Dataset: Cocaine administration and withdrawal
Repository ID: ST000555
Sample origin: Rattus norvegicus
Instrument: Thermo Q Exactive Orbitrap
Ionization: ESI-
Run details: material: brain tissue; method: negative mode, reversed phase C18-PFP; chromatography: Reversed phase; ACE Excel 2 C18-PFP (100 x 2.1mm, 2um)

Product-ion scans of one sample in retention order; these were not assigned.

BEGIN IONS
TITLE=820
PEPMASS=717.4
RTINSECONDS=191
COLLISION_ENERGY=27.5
328.0 62
471.4 57
484.3 47
511.2 53
566.8 94
583.1 57
605.2 53
672.2 90
672.8 109
673.6 159
685.3 61
686.6 132
689.6 59
690.4 45
691.8 58
693.3 73
694.5 83
697.4 370
698.3 355
699.4 428
700.5 303
701.6 427
702.3 999
703.2 136
704.1 279
706.3 885
707.1 187
708.1 123
END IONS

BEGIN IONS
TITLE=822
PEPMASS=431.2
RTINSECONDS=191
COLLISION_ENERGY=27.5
165.0 13
241.1 36
243.1 29
244.2 18
273.3 69
274.1 10
275.1 94
276.1 21
287.1 18
305.2 100
306.3 20
317.1 19
319.2 645
320.2 109
334.1 13
336.3 13
349.2 374
351.1 999
352.2 216
388.3 13
412.5 13
414.3 10
416.0 10
END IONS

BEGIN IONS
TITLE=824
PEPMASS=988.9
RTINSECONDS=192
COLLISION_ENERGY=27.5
658.7 32
733.2 25
766.6 92
789.4 28
799.5 33
804.2 30
805.5 34
855.1 38
876.6 62
877.4 187
879.4 54
890.8 30
902.6 36
909.2 24
925.9 28
929.8 25
931.2 88
943.1 33
944.1 42
949.2 138
950.1 76
957.6 999
958.6 467
966.5 683
967.2 814
970.0 242
971.0 428
971.9 113
END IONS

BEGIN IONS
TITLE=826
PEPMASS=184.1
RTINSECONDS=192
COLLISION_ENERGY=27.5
56.9 45
69.0 67
70.9 68
72.9 68
89.0 531
93.0 108
96.8 88
98.8 44
100.9 208
109.0 226
111.1 94
112.9 101
121.0 115
123.0 94
125.1 200
128.9 48
135.2 43
139.0 999
140.2 258
141.0 335
153.0 72
154.0 46
155.1 132
164.1 101
165.0 774
166.0 190
167.1 373
168.0 75
END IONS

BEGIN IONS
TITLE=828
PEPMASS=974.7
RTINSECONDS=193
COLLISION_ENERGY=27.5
772.6 23
861.7 49
863.2 47
863.9 37
867.3 25
868.3 31
886.3 24
887.2 35
915.6 67
921.6 48
929.6 36
930.7 556
931.4 109
937.7 279
938.5 130
942.8 25
943.5 40
944.3 66
951.2 234
952.4 999
953.2 822
954.1 45
955.9 146
956.9 196
958.1 29
959.5 76
960.2 108
965.3 96
END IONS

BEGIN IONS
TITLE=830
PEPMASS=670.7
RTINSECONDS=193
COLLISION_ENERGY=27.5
383.7 232
399.2 151
412.7 174
455.1 149
462.4 151
472.9 153
480.4 225
507.3 161
532.2 211
534.2 177
573.5 183
577.2 333
581.3 163
583.4 173
595.6 194
607.4 159
621.1 139
623.9 211
626.4 271
627.5 299
639.1 174
645.2 156
651.9 534
653.1 999
653.9 286
655.6 310
656.2 157
659.4 249
END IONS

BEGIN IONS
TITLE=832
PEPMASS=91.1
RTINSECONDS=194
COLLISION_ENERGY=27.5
59.0 58
70.9 80
89.0 49
91.0 999
END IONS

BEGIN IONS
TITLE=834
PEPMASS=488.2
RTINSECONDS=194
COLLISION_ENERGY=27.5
265.2 55
376.2 73
377.3 15
406.2 117
408.1 999
409.2 201
429.1 11
442.9 11
470.3 17
471.1 10
END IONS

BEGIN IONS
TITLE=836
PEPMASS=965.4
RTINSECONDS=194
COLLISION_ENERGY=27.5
941.2 205
942.2 74
947.4 39
948.4 13
950.3 999
951.1 240
951.8 37
END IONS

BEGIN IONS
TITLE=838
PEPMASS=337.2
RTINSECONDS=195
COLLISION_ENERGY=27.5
293.1 999
294.1 151
END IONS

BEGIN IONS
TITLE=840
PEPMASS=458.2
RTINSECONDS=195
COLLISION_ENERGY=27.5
147.3 13
148.0 91
190.0 999
190.9 32
219.1 10
223.0 162
224.0 17
225.0 14
232.0 22
234.1 70
249.1 27
267.1 54
337.2 11
348.1 148
359.1 20
369.2 32
399.2 96
414.2 36
439.0 81
440.2 140
441.1 19
END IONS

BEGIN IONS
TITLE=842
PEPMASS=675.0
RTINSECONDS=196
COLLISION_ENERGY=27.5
277.1 83
278.1 29
293.1 356
337.1 999
338.2 23
END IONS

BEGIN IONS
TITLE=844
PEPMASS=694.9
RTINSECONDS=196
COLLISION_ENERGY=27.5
337.3 31
338.9 46
356.3 34
357.2 35
473.7 33
483.6 24
505.6 23
610.3 44
611.8 27
632.7 50
650.4 46
651.6 21
654.6 44
659.1 25
659.7 22
663.7 44
668.3 123
669.0 59
670.3 46
671.6 24
675.1 233
676.1 56
679.5 999
680.8 35
681.6 35
683.7 191
684.6 51
691.5 18
END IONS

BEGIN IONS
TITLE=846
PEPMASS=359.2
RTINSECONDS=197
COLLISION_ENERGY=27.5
313.0 101
314.0 43
315.1 999
316.1 176
340.2 15
341.1 27
342.1 20
END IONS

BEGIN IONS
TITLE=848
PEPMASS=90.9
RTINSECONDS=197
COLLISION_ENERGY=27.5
58.9 57
70.9 82
89.0 38
91.0 999
END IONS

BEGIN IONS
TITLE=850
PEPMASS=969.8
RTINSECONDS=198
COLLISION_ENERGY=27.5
345.4 151
637.1 191
754.5 264
782.0 142
806.9 214
830.0 187
849.0 191
852.8 382
857.2 469
879.9 220
891.0 272
896.1 240
915.9 138
919.8 145
922.9 250
924.3 417
925.0 190
928.2 204
933.5 188
937.1 601
938.0 603
944.9 302
946.2 852
947.9 254
950.3 419
951.3 434
952.5 999
953.7 165
END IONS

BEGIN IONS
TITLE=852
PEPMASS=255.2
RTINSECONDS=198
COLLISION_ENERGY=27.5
73.9 70
86.8 18
131.1 47
139.0 12
141.2 24
161.2 19
167.0 17
178.2 29
179.1 13
180.0 102
181.1 16
191.1 14
192.1 18
193.0 47
197.0 13
200.1 26
207.1 12
211.1 999
212.1 134
214.1 11
221.9 15
226.0 14
227.0 12
236.2 16
237.2 105
238.1 27
240.5 64
255.1 128
END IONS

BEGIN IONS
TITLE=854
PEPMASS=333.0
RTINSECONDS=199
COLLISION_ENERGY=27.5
153.1 19
261.1 17
289.0 999
290.1 210
315.0 21
END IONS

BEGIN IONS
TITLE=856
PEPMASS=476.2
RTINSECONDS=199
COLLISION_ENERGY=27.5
194.1 32
253.2 15
281.0 999
282.2 83
458.2 21
459.2 21
END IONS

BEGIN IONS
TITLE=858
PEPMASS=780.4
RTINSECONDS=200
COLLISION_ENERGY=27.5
383.4 71
384.7 15
427.3 25
496.6 22
540.4 24
548.4 17
566.2 23
587.6 32
588.7 22
605.5 71
606.5 18
625.3 13
631.3 55
632.3 18
652.4 12
675.1 14
693.1 13
718.4 318
719.5 76
728.2 23
734.5 15
736.4 999
737.5 366
740.9 16
743.5 29
757.5 11
762.4 747
763.4 285
END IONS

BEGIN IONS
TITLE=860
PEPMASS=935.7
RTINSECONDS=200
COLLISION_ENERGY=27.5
539.2 691
540.2 208
557.2 58
558.4 89
619.3 221
637.3 568
638.3 165
762.9 55
831.0 63
836.4 51
854.4 59
857.3 58
858.0 58
868.4 40
872.6 77
876.1 41
890.6 115
894.8 41
903.0 82
904.5 93
910.6 75
912.3 120
914.7 65
916.8 531
917.6 722
919.0 55
926.1 999
927.0 121
END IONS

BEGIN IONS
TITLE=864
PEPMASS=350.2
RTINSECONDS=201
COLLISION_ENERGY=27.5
211.2 116
245.1 231
263.1 999
305.2 11
306.2 22
331.2 15
332.1 29
END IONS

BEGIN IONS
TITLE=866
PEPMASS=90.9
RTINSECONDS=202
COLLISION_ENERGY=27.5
59.0 45
70.9 81
88.9 24
90.9 999
END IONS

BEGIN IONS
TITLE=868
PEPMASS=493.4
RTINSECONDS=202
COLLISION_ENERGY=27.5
193.0 18
298.9 17
330.3 29
332.5 17
348.1 19
361.1 52
365.3 18
375.4 37
394.7 21
402.0 21
405.1 16
407.3 24
411.3 54
412.3 29
413.5 18
415.3 20
429.1 373
430.4 142
431.7 24
447.2 470
448.3 176
449.2 75
450.1 35
457.3 20
462.3 15
474.1 30
475.2 999
476.3 157
END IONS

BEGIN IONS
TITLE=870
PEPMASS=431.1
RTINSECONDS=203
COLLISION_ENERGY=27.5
241.2 116
243.2 47
273.2 216
274.2 34
275.2 195
276.1 34
287.0 45
290.1 63
305.1 355
306.2 91
317.3 76
319.1 810
320.3 143
334.2 29
336.2 20
349.2 999
350.2 242
351.1 817
352.3 186
355.3 84
356.3 23
369.1 21
386.3 31
387.1 20
412.2 84
413.2 56
414.2 21
415.7 23
END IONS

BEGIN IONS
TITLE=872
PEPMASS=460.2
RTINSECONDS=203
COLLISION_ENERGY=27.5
137.0 29
281.1 999
282.1 131
END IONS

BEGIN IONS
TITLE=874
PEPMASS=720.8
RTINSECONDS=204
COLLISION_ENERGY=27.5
641.8 63
654.2 187
655.0 83
661.8 106
666.0 64
670.1 96
673.8 93
676.3 113
680.1 240
681.0 122
684.5 117
685.3 64
688.5 115
689.6 61
690.2 465
691.1 165
694.3 196
695.5 91
698.2 70
698.8 438
700.1 579
702.6 169
704.6 999
705.3 845
706.5 57
708.5 450
709.1 305
710.6 600
END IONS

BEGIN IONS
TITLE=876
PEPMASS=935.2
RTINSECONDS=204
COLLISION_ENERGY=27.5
384.3 19
539.2 956
540.2 295
541.3 44
557.3 98
558.4 19
619.2 508
620.3 166
637.3 999
638.2 315
639.3 52
655.2 13
658.1 12
733.4 12
822.6 20
855.7 11
857.6 52
892.2 14
904.2 105
905.0 16
913.0 75
913.9 28
916.9 347
917.6 426
918.6 87
924.6 20
926.0 482
927.2 27
END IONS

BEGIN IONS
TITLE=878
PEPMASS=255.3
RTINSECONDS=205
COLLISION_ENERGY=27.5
74.0 10
100.1 26
123.9 31
131.2 15
151.9 12
153.8 231
155.0 27
165.3 16
168.2 11
192.1 14
193.1 999
194.1 146
197.1 29
209.9 40
210.6 36
211.3 73
224.7 14
227.1 12
235.7 12
237.1 977
238.2 148
240.0 25
255.3 34
END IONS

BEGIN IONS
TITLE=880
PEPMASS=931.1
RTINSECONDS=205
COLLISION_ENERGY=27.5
739.4 37
758.3 21
809.1 15
810.1 16
818.9 50
820.7 137
838.6 16
841.5 23
850.5 25
854.9 23
860.7 44
861.4 15
864.9 15
869.8 260
870.7 55
875.9 26
884.6 24
885.6 21
887.5 20
899.6 95
900.5 77
907.6 40
909.2 999
909.9 259
910.6 17
912.4 56
913.3 47
914.3 183
END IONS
